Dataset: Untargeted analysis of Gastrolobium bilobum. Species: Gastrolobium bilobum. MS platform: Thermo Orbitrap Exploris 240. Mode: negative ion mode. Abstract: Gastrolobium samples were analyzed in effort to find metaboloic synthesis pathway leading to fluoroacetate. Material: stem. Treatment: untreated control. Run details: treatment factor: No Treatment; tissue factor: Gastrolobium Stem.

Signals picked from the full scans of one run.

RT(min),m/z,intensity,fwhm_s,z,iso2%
0.16,585.3432,5.4e4,1,-,-
0.16,196.9023,4.6e4,1,-,-
0.17,603.3770,5.7e5,1,1,11
0.17,299.9192,3.8e5,2,1,-
0.17,191.0561,3.2e5,1,-,-
0.17,189.9316,1.9e5,3,-,-
0.17,630.3873,1.0e5,1,-,-
0.17,521.3553,1.0e5,1,-,-
0.17,417.2716,9.8e4,1,-,-
0.17,188.9419,7.5e4,3,-,-
0.17,359.0843,6.7e4,1,-,-
0.17,511.3274,6.3e4,1,-,-
0.17,320.0091,5.2e4,1,-,-
0.17,583.3860,5.3e5,1,1,-
0.17,128.9596,3.2e5,3,-,-
0.17,101.9338,2.5e5,3,-,-
0.17,495.3692,1.7e5,1,1,-
0.17,216.0877,1.6e5,1,-,-
0.17,148.0544,1.4e5,1,-,-
0.17,98.9392,1.3e5,3,-,-
0.17,564.3444,1.2e5,1,-,-
0.17,285.1166,1.1e5,1,-,-
0.17,63.0440,9.4e4,1,-,-
0.17,277.9079,9.1e4,1,-,-
0.17,264.1604,8.5e4,1,-,-
0.17,148.0502,8.2e4,1,-,-
0.17,263.1653,7.9e4,1,-,-
0.17,219.9501,7.8e4,1,-,-
0.17,145.0506,5.8e4,2,-,-
0.17,540.2718,5.8e4,1,-,-
0.17,102.9319,5.7e4,4,-,-
0.17,54.3646,5.5e4,1,-,-
0.17,98.9558,5.4e4,1,-,-
0.17,257.9125,4.5e4,1,-,-
0.17,290.1398,4.5e4,1,-,-
0.17,382.3328,4.1e5,1,1,-
0.17,412.1924,2.6e5,1,-,-
0.17,195.1391,2.2e5,1,-,-
0.17,580.3391,2.2e5,1,1,-
0.17,395.2443,1.9e5,1,-,-
0.17,379.1948,1.8e5,1,-,-
0.17,283.2642,1.7e5,0,-,-
0.17,528.0872,1.5e5,1,-,-
0.17,289.1809,1.5e5,1,-,-
0.17,384.1651,1.5e5,1,-,-
0.17,82.9719,1.5e5,1,-,-
0.17,257.0345,1.4e5,1,-,-
0.17,265.1479,1.4e5,2,-,-
0.17,530.0854,1.4e5,1,-,-
0.17,393.1964,1.4e5,1,-,-
0.17,372.3039,1.4e5,1,-,-
0.17,556.4583,1.0e5,1,-,-
0.17,346.1771,1.0e5,1,-,-
0.17,353.2011,1.0e5,1,-,-
0.17,78.9188,9.4e4,1,-,-
0.17,537.2935,9.1e4,1,-,-
0.17,291.9269,7.4e4,1,-,-
0.17,127.9244,7.2e4,1,-,-
0.17,437.2562,6.2e4,1,-,-
0.17,158.9755,6.2e4,2,-,-
0.17,278.1396,6.1e4,1,-,-
0.17,369.2100,5.3e4,1,-,-
0.17,561.2935,5.0e4,2,-,-
0.17,114.9341,4.6e4,1,-,-
0.17,311.1687,5.2e5,1,1,-
0.17,80.9748,3.6e5,1,-,-
0.17,325.1843,3.4e5,1,1,-
0.17,297.1531,2.8e5,1,1,-
0.17,383.1903,1.7e5,1,-,-
0.17,63.9926,1.6e5,2,-,-
0.17,277.1843,1.5e5,1,-,-
0.17,399.3226,1.4e5,1,-,-
0.17,60.7801,1.3e5,1,-,-
0.17,596.3345,1.3e5,1,1,-
0.17,503.0665,1.3e5,1,-,-
0.17,115.9207,1.2e5,3,-,-
0.17,57.9757,1.1e5,2,-,-
0.17,477.2544,9.7e4,1,-,-
0.17,80.9168,9.5e4,1,-,-
0.17,305.2156,9.0e4,1,-,-
0.17,117.9287,8.0e4,1,-,-
0.17,62.9854,8.0e4,1,-,-
0.17,191.0198,7.8e4,3,-,-
0.17,88.0040,7.4e4,2,-,-
0.17,540.9826,7.3e4,1,-,-
0.17,409.2234,7.0e4,1,-,-
0.17,428.1887,5.7e4,1,-,-
0.17,177.0958,5.6e4,2,-,-
0.17,199.0070,5.6e4,1,-,-
0.17,145.9309,5.5e4,2,-,-
0.17,272.1868,5.5e4,1,-,-
0.17,305.1506,5.3e4,1,-,-
0.17,262.9760,5.1e4,4,-,-
0.18,536.9870,6.0e5,1,1,76
0.18,393.2775,3.3e5,1,1,22
0.18,534.9894,3.0e5,1,1,-
0.18,403.3066,3.0e5,1,1,-
0.18,685.2600,2.1e5,1,1,-
0.18,117.0193,2.1e5,2,-,-
0.18,285.9086,2.0e5,2,-,-
0.18,410.2913,1.9e5,1,-,-
0.18,683.2622,1.8e5,1,1,-
0.18,355.1583,1.5e5,1,1,-
0.18,440.2238,1.2e5,1,-,-
0.18,593.3870,1.2e5,1,-,-
0.18,165.0192,1.1e5,2,-,-
0.18,294.1347,1.1e5,1,-,-
0.18,297.2435,1.0e5,1,-,-
0.18,194.0822,9.7e4,1,-,-
0.18,501.0687,9.7e4,1,-,-
0.18,171.0663,9.7e4,2,-,-
0.18,419.2034,9.3e4,1,-,-
0.18,303.1603,9.1e4,1,-,-
0.18,144.9918,8.3e4,3,-,-
0.18,273.0979,7.0e4,1,-,-
0.18,396.3116,6.2e4,1,-,-
0.18,317.2122,6.0e4,2,-,-
0.18,336.1204,5.4e4,1,-,-
0.18,606.3410,4.9e4,1,-,-
0.18,186.9342,4.9e4,2,-,-
0.18,251.0950,4.8e4,2,-,-
0.18,395.2914,5.7e5,1,1,-
0.18,277.1445,5.4e5,1,-,-
0.18,433.2843,5.0e5,1,-,-
0.18,398.3277,3.7e5,1,-,-
0.18,430.3176,2.7e5,2,-,-
0.18,564.0062,2.5e5,1,1,47
0.18,377.1972,2.3e5,1,-,-
0.18,355.1765,1.7e5,1,-,-
0.18,562.0078,1.6e5,1,1,-
0.18,386.2824,1.2e5,1,-,-
0.18,341.2332,1.1e5,1,-,-
0.18,280.1554,1.0e5,1,-,-
0.18,327.1634,9.2e4,1,-,-
0.18,187.0976,9.0e4,1,-,-
0.18,325.2385,8.7e4,1,-,-
0.18,400.2626,8.1e4,1,-,-
0.18,395.2074,7.6e4,1,-,-
0.18,166.0511,6.8e4,1,-,-
0.18,115.0037,6.3e4,1,-,-
0.18,297.0476,5.9e4,1,-,-
0.18,499.3642,5.8e4,1,-,-
0.18,283.1190,5.8e4,1,-,-
0.18,285.0652,5.6e4,1,-,-
0.18,225.1496,5.4e4,2,-,-
0.18,329.1606,5.0e4,1,-,-
0.18,202.0724,5.0e4,1,-,-
0.18,434.3045,4.7e4,1,-,-
0.18,325.1660,2.4e5,1,-,-
0.18,435.2815,2.1e5,1,-,-
0.18,308.1504,1.7e5,1,-,-
0.18,413.3017,1.4e5,1,-,-
0.18,309.2071,1.4e5,1,-,-
0.18,195.1026,1.3e5,1,-,-
0.18,441.2977,1.2e5,1,-,-
0.18,415.2822,1.1e5,1,-,-
0.18,446.2219,1.0e5,1,-,-
0.18,295.1917,9.8e4,2,-,-
0.18,337.2136,8.6e4,1,-,-
0.18,425.2539,7.5e4,1,-,-
0.18,224.1657,6.8e4,1,-,-
0.18,447.2631,6.8e4,1,-,-
0.18,267.1238,6.4e4,2,-,-
0.18,301.1114,6.1e4,1,-,-
0.18,181.0143,6.0e4,1,-,-
0.18,377.0073,5.8e4,1,-,-
0.18,143.9022,5.6e4,1,-,-
0.18,400.2097,5.0e4,1,-,-
0.18,299.2593,6.1e5,1,1,-
0.18,311.2229,3.2e5,1,-,-
0.18,427.2815,2.2e5,1,1,-
0.18,293.1507,2.0e5,1,-,-
0.18,353.1609,1.8e5,1,-,-
0.18,152.0353,1.8e5,1,-,-
0.18,432.2718,1.7e5,1,-,-
0.18,418.2730,1.6e5,1,1,31
0.18,323.2229,1.6e5,1,-,-
0.18,458.2874,1.5e5,1,-,-
0.18,311.0561,1.1e5,1,-,-
0.18,436.2843,1.0e5,2,-,-
0.18,179.0463,8.8e4,1,-,-
0.18,439.3066,8.5e4,1,-,-
0.18,387.2509,7.1e4,1,-,-
0.18,227.0600,6.9e4,3,-,-
0.18,411.2870,6.7e4,1,-,-
0.18,323.1501,6.1e4,2,-,-
0.18,457.2932,5.9e4,1,-,-
0.18,177.0919,5.5e4,1,-,-
0.18,234.0257,4.9e4,1,-,-
0.18,331.1221,4.9e4,1,-,-
0.18,251.1290,4.8e4,1,-,-
0.18,227.0526,4.7e4,1,-,-
0.18,162.9868,4.7e4,1,-,-
0.18,445.2920,3.9e5,1,1,-
0.18,229.9372,3.9e5,3,-,-
0.18,428.3017,3.5e5,1,-,-
0.18,220.0979,2.3e5,1,-,-
0.18,281.1394,2.2e5,1,-,-
0.18,384.2150,2.2e5,1,1,-
0.18,459.2025,2.1e5,1,1,-
